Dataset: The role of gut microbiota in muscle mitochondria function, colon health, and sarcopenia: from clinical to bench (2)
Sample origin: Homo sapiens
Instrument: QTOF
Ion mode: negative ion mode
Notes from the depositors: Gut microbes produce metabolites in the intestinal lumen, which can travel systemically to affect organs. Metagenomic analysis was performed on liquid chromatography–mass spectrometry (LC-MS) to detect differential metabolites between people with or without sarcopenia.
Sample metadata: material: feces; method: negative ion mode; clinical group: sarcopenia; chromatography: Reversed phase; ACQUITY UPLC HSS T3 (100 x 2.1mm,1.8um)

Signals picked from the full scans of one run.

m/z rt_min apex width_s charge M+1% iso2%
629.190 4.99 9.8e2 3 - - -
343.085 4.99 3.1e2 2 - - -
345.227 5.00 3.3e2 15 - - -
189.957 5.00 3.0e2 8 - - -
268.953 5.00 2.4e2 4 - - -
127.113 5.01 3.7e2 4 - - -
201.889 5.02 4.9e2 27 - - -
173.013 5.02 3.8e2 21 - - -
565.320 5.02 3.6e2 8 - - -
183.103 5.03 6.6e2 4 - - -
325.976 5.03 5.4e2 2 - - -
363.944 5.03 4.8e2 11 - - -
194.956 5.03 3.7e2 22 - - -
122.894 5.03 3.3e2 3 - - -
435.270 5.04 5.4e2 3 - - -
184.878 5.06 3.3e2 7 - - -
179.841 5.07 5.4e2 67 - - -
301.201 5.07 3.7e2 3 - - -
261.813 5.07 2.7e2 7 - - -
353.927 5.07 7.6e2 3 - - -
561.196 5.07 6.3e2 4 - - -
355.924 5.07 6.2e2 3 - - -
258.819 5.07 5.5e2 91 - - -
317.952 5.07 5.3e2 2 - - -
461.190 5.07 4.7e2 3 - - -
429.166 5.07 3.9e2 4 - - -
245.139 5.07 3.5e2 4 - - -
238.074 5.08 2.9e2 3 - - -
273.170 5.09 7.1e2 12 - - -
565.320 5.10 5.0e2 4 - - -
213.113 5.10 4.4e2 18 - - -
209.045 5.10 3.7e2 2 - - -
253.072 5.11 4.4e2 6 - - -
103.920 5.11 3.1e2 10 - - -
363.941 5.11 2.6e2 3 - - -
487.236 5.12 1.1e3 4 1 33 -
407.279 5.12 6.4e2 5 - - -
359.170 5.13 7.3e2 3 - - -
256.822 5.14 5.0e2 132 - - -
484.208 5.14 3.3e2 6 - - -
304.077 5.15 1.1e3 3 - - -
390.057 5.15 4.6e2 2 - - -
201.834 5.16 1.2e3 102 - - -
273.077 5.16 3.6e2 2 - - -
447.204 5.17 1.0e3 4 - - -
179.108 5.17 4.2e2 2 - - -
500.267 5.17 3.6e2 2 - - -
223.098 5.17 3.3e2 2 - - -
176.837 5.17 7.9e2 102 - - -
391.178 5.17 3.0e2 5 - - -
254.948 5.17 3.0e2 7 - - -
245.895 5.18 4.1e2 16 - - -
181.839 5.18 3.4e2 4 - - -
395.210 5.19 6.7e2 2 - - -
315.181 5.19 4.4e2 3 - - -
343.082 5.20 6.7e2 3 - - -
789.376 5.21 9.2e2 3 1 43 -
726.380 5.21 8.8e2 3 - - -
762.357 5.21 6.9e2 3 - - -
431.209 5.21 3.9e2 3 - - -
119.037 5.21 3.0e2 7 - - -
363.941 5.22 3.2e2 8 - - -
194.928 5.22 1.0e3 32 - - -
441.239 5.22 4.5e2 2 - - -
119.947 5.23 4.9e2 92 - - -
261.813 5.23 2.7e2 6 - - -
629.259 5.24 4.2e2 2 - - -
243.160 5.25 4.9e2 57 - - -
583.253 5.25 3.0e2 2 - - -
514.891 5.26 3.6e2 22 - - -
492.256 5.27 8.5e2 3 - - -
581.403 5.27 4.1e2 2 - - -
485.192 5.27 3.9e2 2 - - -
381.227 5.27 1.4e3 3 - - -
532.144 5.27 1.2e3 3 1 28 64
465.237 5.27 8.2e2 3 - - -
527.227 5.27 6.4e2 3 - - -
572.115 5.27 5.1e2 3 - - -
215.129 5.27 2.9e2 6 - - -
489.281 5.28 6.7e2 3 - - -
168.030 5.28 6.2e2 11 - - -
385.182 5.29 3.3e2 2 - - -
464.301 5.30 6.6e2 2 - - -
373.186 5.30 6.3e2 4 - - -
445.152 5.31 3.8e2 4 - - -
409.176 5.32 8.2e2 5 - - -
583.292 5.32 3.7e2 4 - - -
393.194 5.32 1.2e3 3 - - -
154.014 5.33 7.6e2 4 - - -
421.258 5.33 4.5e2 3 - - -
127.871 5.33 3.8e2 12 - - -
115.077 5.33 3.6e2 3 - - -
261.813 5.33 2.8e2 2 - - -
125.874 5.35 5.2e2 57 - - -
637.285 5.35 2.5e2 4 - - -
225.112 5.36 1.1e3 3 - - -
181.123 5.36 8.9e2 3 - - -
203.832 5.37 7.4e2 94 - - -
255.120 5.37 3.0e2 6 - - -
381.227 5.37 8.2e2 3 - - -
103.920 5.37 2.8e2 7 - - -
607.312 5.38 9.1e2 5 - - -
299.979 5.38 4.6e2 26 - - -
643.287 5.38 4.4e2 3 - - -
297.983 5.39 6.5e2 23 - - -
627.341 5.40 4.0e2 2 - - -
670.305 5.40 3.5e2 2 - - -
343.212 5.41 7.6e2 4 - - -
305.151 5.41 5.9e2 3 - - -
434.207 5.41 5.7e2 2 - - -
470.184 5.41 3.3e2 2 - - -
253.065 5.42 5.8e2 9 - - -
443.255 5.42 5.8e2 4 - - -
166.866 5.43 5.9e2 57 - - -
194.956 5.43 3.8e2 32 - - -
427.178 5.45 7.7e2 4 - - -
222.831 5.46 7.0e2 50 - - -
515.267 5.47 1.3e3 3 1 32 -
520.908 5.47 2.8e2 4 - - -
181.123 5.48 1.4e3 4 - - -
379.211 5.48 1.1e3 3 - - -
485.192 5.48 3.9e2 2 - - -
166.833 5.48 2.7e2 2 - - -
247.095 5.49 3.3e2 2 - - -
637.322 5.49 2.7e2 3 - - -
405.264 5.50 9.1e2 4 - - -
497.956 5.50 5.7e2 3 - - -
533.934 5.50 5.4e2 2 - - -
465.285 5.50 3.7e2 2 - - -
487.085 5.51 4.7e2 3 - - -
197.930 5.51 2.4e2 9 - - -
272.129 5.52 1.3e3 3 - - -
535.930 5.52 5.0e2 3 - - -
285.125 5.52 4.1e2 5 - - -
607.311 5.52 7.9e2 4 1 41 -
253.108 5.53 4.4e2 2 - - -
643.287 5.53 3.0e2 2 - - -
195.933 5.54 1.0e3 27 - - -
271.155 5.54 4.5e2 3 - - -
241.144 5.54 4.0e2 49 - - -
637.285 5.54 2.9e2 4 - - -
261.171 5.54 2.8e2 4 - - -
110.984 5.54 2.7e2 9 - - -
103.977 5.55 3.3e2 4 - - -
653.280 5.55 2.6e2 4 - - -
567.298 5.56 3.8e2 6 - - -
287.611 5.57 3.1e2 4 - - -
393.184 5.57 4.9e2 6 - - -
239.086 5.57 3.7e2 3 - - -
395.196 5.58 3.2e2 4 - - -
191.036 5.58 3.0e2 3 - - -
327.217 5.59 3.4e2 6 - - -
158.847 5.60 3.7e2 15 - - -
218.006 5.60 3.6e2 4 - - -
254.948 5.60 3.3e2 8 - - -
217.850 5.61 5.2e2 98 - - -
216.880 5.61 3.0e2 2 - - -
197.117 5.61 3.6e2 2 - - -
201.888 5.61 3.4e2 9 - - -
261.813 5.61 2.7e2 6 - - -
129.092 5.62 1.2e3 35 - - -
403.269 5.62 7.3e2 6 - - -
223.841 5.64 9.3e2 56 - - -
172.994 5.65 1.0e3 5 - - -
303.128 5.66 4.5e2 2 - - -
271.060 5.67 2.9e2 2 - - -
442.189 5.68 9.6e2 4 - - -
714.303 5.68 3.5e2 3 - - -
486.223 5.68 3.4e2 3 - - -
430.153 5.69 4.3e2 2 - - -
391.178 5.69 3.8e2 5 - - -
391.142 5.69 3.5e2 2 - - -
201.149 5.69 3.2e2 10 - - -
259.147 5.70 3.2e2 3 - - -
261.813 5.70 2.9e2 3 - - -
162.807 5.70 2.6e2 4 - - -
303.133 5.71 3.7e2 2 - - -
305.150 5.71 3.4e2 3 - - -
127.113 5.71 9.8e2 34 - - -
413.256 5.71 4.0e2 2 - - -
198.808 5.72 2.7e2 5 - - -
409.190 5.73 5.4e2 6 - - -
216.880 5.73 4.6e2 4 - - -
364.940 5.74 9.3e2 3 - - -
218.079 5.74 6.4e2 3 - - -
570.118 5.74 5.7e2 2 - - -
527.227 5.74 5.3e2 3 - - -
220.095 5.74 4.4e2 2 - - -
249.084 5.74 4.1e2 2 - - -
981.015 5.74 3.5e2 45 - - -
815.565 5.75 9.5e2 2 - - -
465.237 5.75 8.4e2 3 - - -
492.256 5.75 7.4e2 3 - - -
366.937 5.75 6.7e2 2 - - -
568.120 5.75 5.0e2 2 - - -
160.110 5.75 4.5e2 2 - - -
532.143 5.75 4.0e2 2 - - -
505.248 5.75 3.9e2 2 - - -
503.265 5.75 2.8e2 2 - - -
445.189 5.76 1.3e3 6 1 32 -
